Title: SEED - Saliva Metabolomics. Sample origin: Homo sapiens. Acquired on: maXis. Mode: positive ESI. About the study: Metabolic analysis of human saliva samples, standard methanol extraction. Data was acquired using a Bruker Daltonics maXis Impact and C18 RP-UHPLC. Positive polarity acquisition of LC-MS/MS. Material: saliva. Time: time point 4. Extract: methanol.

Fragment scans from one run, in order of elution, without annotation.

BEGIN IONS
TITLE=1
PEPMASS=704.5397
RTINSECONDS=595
701.5175 4
565.5195 9
564.5204 41
563.5179 100
560.4871 4
339.2974 5
308.3036 4
265.2625 5
184.0790 19
164.0118 4
109.1039 3
95.0887 5
83.0876 3
END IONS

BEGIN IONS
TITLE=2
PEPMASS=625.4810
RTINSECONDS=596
625.4818 99
623.0479 21
622.0453 100
558.0336 4
540.0205 13
478.0015 5
END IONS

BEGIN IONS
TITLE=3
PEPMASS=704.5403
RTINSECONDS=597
701.5086 4
565.5231 9
564.5234 41
563.5182 100
538.5020 4
522.5359 10
339.2994 4
308.3022 5
284.3033 4
265.2600 4
184.0782 22
164.0133 3
120.9703 4
109.1047 3
95.0896 4
END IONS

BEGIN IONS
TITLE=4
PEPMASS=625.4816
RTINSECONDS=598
625.4805 12
623.0468 21
622.0441 100
540.0183 13
477.9998 4
413.9879 3
393.9792 4
END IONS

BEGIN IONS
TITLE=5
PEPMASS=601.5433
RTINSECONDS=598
601.5431 100
599.5245 7
558.5065 2
557.5143 9
END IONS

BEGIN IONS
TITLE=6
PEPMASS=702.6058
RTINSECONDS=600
564.5207 16
563.5179 46
541.5534 11
540.5477 26
524.5440 8
523.5413 38
522.5381 100
504.5258 6
302.3134 12
285.3066 8
284.3029 39
267.2945 5
266.2908 18
257.2735 3
256.2699 18
184.0789 7
164.0130 3
109.1050 3
END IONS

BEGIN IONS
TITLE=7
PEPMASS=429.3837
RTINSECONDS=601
429.3841 14
233.1604 6
219.1443 10
215.1470 3
205.1286 14
201.1345 3
192.1148 3
191.1120 17
177.1336 3
177.0969 14
175.1185 6
166.0995 14
165.0959 100
163.1163 16
150.1037 3
149.0996 13
137.1001 6
END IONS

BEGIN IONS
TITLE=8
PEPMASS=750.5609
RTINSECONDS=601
610.5436 7
609.5387 15
585.5796 11
567.5685 19
566.5654 7
391.2896 8
390.2870 28
387.2989 6
362.2861 25
361.2829 100
330.2880 5
305.2929 6
300.2985 6
292.3080 8
282.2858 7
269.2337 7
203.1849 10
184.0784 5
133.1053 7
119.0887 7
105.0727 5
95.0885 6
END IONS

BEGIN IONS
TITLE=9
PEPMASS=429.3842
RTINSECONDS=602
429.3841 9
233.1612 7
219.1445 16
206.1332 5
205.1261 14
201.1348 6
193.0905 6
191.1133 16
190.1027 5
187.1143 8
177.0945 15
175.1180 6
173.1349 5
167.0754 9
166.0988 13
165.0953 100
163.1149 19
151.0803 4
149.1010 15
139.0814 5
137.1006 5
136.0891 5
END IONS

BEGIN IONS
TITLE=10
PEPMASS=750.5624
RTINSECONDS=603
704.4866 4
610.5441 5
609.5378 13
567.5712 5
391.2899 6
390.2874 29
388.3034 4
387.3004 11
362.2866 26
361.2835 100
292.3087 8
269.2340 5
203.1851 12
184.0790 6
161.1372 4
147.1204 4
133.1049 7
131.0888 4
121.1052 4
119.0900 7
105.0734 5
95.0887 5
END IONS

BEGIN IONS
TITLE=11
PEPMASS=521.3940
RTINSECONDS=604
521.3941 100
519.3879 3
519.2714 5
518.4786 3
518.4042 4
378.2810 6
377.2749 27
356.3001 7
355.2927 51
350.2428 3
349.2460 12
328.2657 4
327.2616 30
268.2686 7
264.2776 11
251.2611 4
251.0935 3
250.2613 62
238.2628 10
155.1457 14
127.1166 22
123.0459 3
END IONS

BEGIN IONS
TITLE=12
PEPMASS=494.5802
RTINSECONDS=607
494.5788 100
283.2860 3
282.2881 10
270.3200 4
266.2841 3
265.2785 9
264.2756 66
256.2693 2
254.2569 6
252.2751 9
237.2480 5
236.2437 25
224.2440 6
195.1025 2
187.0398 5
123.1245 2
END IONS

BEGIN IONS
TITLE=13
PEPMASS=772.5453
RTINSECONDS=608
772.5425 58
769.6797 5
769.5174 9
731.5129 6
730.5004 23
729.5026 45
718.4904 9
649.5273 4
632.5306 10
631.5214 27
614.5856 4
610.5493 5
609.5474 11
596.5753 9
463.2332 8
443.2647 4
305.2930 6
185.0811 9
184.0786 100
164.0135 42
121.1043 4
120.9693 20
END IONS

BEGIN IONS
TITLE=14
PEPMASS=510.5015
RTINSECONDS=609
283.2910 3
282.2869 14
265.2800 23
264.2758 100
254.2554 9
252.2751 13
237.2473 12
236.2436 68
224.2435 7
END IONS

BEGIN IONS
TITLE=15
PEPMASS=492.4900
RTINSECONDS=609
282.2860 14
265.2799 22
264.2762 100
254.2556 15
252.2777 10
237.2468 14
236.2434 59
224.2448 6
121.1059 3
82.0691 3
END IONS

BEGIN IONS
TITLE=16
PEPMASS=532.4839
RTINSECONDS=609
532.4815 100
530.4728 9
529.4694 7
529.3875 9
282.2835 7
271.1224 6
267.1243 6
135.1212 9
END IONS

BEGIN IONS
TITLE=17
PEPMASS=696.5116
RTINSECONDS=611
696.5113 82
679.6603 10
678.6524 10
655.4697 11
654.4710 33
653.4675 100
635.4780 7
556.4871 8
555.4873 17
534.5129 18
533.5056 43
414.2134 7
413.2155 21
282.2888 9
280.2785 14
279.2762 41
164.0124 81
146.0029 9
121.1062 9
120.9688 49
119.0892 38
95.0888 7
END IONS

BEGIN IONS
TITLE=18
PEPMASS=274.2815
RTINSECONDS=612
274.2815 100
257.2702 5
256.2677 22
230.2546 9
230.1472 8
190.0966 5
106.0893 12
70.0684 5
END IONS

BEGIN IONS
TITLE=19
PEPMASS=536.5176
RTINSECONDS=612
518.5057 3
280.2713 14
264.2727 3
263.2639 20
262.2601 100
250.2593 12
END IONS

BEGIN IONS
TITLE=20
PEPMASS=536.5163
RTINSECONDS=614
282.2860 5
280.2704 15
264.2735 5
263.2633 19
262.2597 100
250.2601 11
END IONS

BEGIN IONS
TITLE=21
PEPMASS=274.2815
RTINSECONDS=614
274.2810 100
256.2713 20
231.1269 4
230.2512 5
230.1463 9
106.0907 11
102.0949 5
END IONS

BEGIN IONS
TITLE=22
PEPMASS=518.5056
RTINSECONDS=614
516.4532 11
515.4122 11
515.3602 9
321.2546 5
281.2780 11
280.2731 16
264.2746 12
263.2641 25
262.2597 100
250.2586 16
END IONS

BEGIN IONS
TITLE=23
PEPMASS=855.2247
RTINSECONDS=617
855.2260 100
447.1264 4
431.0995 6
430.1016 9
429.0964 5
373.1079 8
372.1124 6
371.1109 10
361.0348 7
360.0366 6
359.0411 7
358.0767 5
357.0765 23
356.0784 23
355.0803 33
341.0297 6
301.0670 5
300.0688 5
299.0701 12
285.0166 8
224.0711 5
223.0689 9
END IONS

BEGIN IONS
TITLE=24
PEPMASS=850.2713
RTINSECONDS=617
794.5188 8
445.1327 12
430.0988 15
429.0993 25
373.1074 9
372.1122 17
371.1106 36
360.0401 12
359.0372 25
357.0775 23
356.0780 41
355.0784 100
341.0279 12
299.0703 29
297.0888 11
285.0172 18
281.0584 14
267.0061 7
225.0505 11
224.0686 7
223.0700 26
167.0604 7
END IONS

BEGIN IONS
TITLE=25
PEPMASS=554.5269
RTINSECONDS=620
552.6484 5
551.6451 16
538.5281 3
518.5089 4
300.2964 3
283.2908 4
282.2868 17
265.2784 26
264.2756 100
253.2800 5
252.2761 28
END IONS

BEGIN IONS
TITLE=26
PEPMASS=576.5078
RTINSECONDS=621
576.5082 100
574.5187 7
574.4612 4
573.5099 13
573.4491 5
573.3716 4
557.5179 3
END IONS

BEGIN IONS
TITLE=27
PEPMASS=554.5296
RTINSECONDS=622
552.6479 27
551.6461 100
551.3661 5
550.6425 4
519.5082 4
501.3727 3
300.2988 9
299.3574 5
298.3512 3
283.2874 3
282.2879 31
265.2792 22
264.2749 99
253.2787 6
252.2747 25
236.2434 5
123.0448 5
END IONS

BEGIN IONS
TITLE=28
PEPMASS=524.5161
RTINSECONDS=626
522.6099 8
269.2738 4
268.2707 15
265.2777 5
264.2742 19
251.2627 19
250.2597 100
238.2592 11
END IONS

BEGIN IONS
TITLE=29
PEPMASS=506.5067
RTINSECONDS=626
504.4525 31
504.3623 5
503.4062 7
503.3456 6
503.2754 5
268.2711 9
265.2774 8
264.2774 24
256.2731 5
251.2670 12
250.2596 100
238.2590 17
226.2189 5
181.0873 6
END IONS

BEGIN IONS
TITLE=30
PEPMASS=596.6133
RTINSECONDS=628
580.6114 11
579.6042 49
578.6003 100
560.5891 8
330.3429 8
313.3362 17
313.2866 4
312.3336 55
303.3141 4
302.3126 8
294.3219 6
285.3054 22
284.3026 82
267.2934 9
266.2917 25
261.2285 4
254.2922 6
123.1213 3
121.1069 3
109.1044 8
95.0880 4
81.0722 5
END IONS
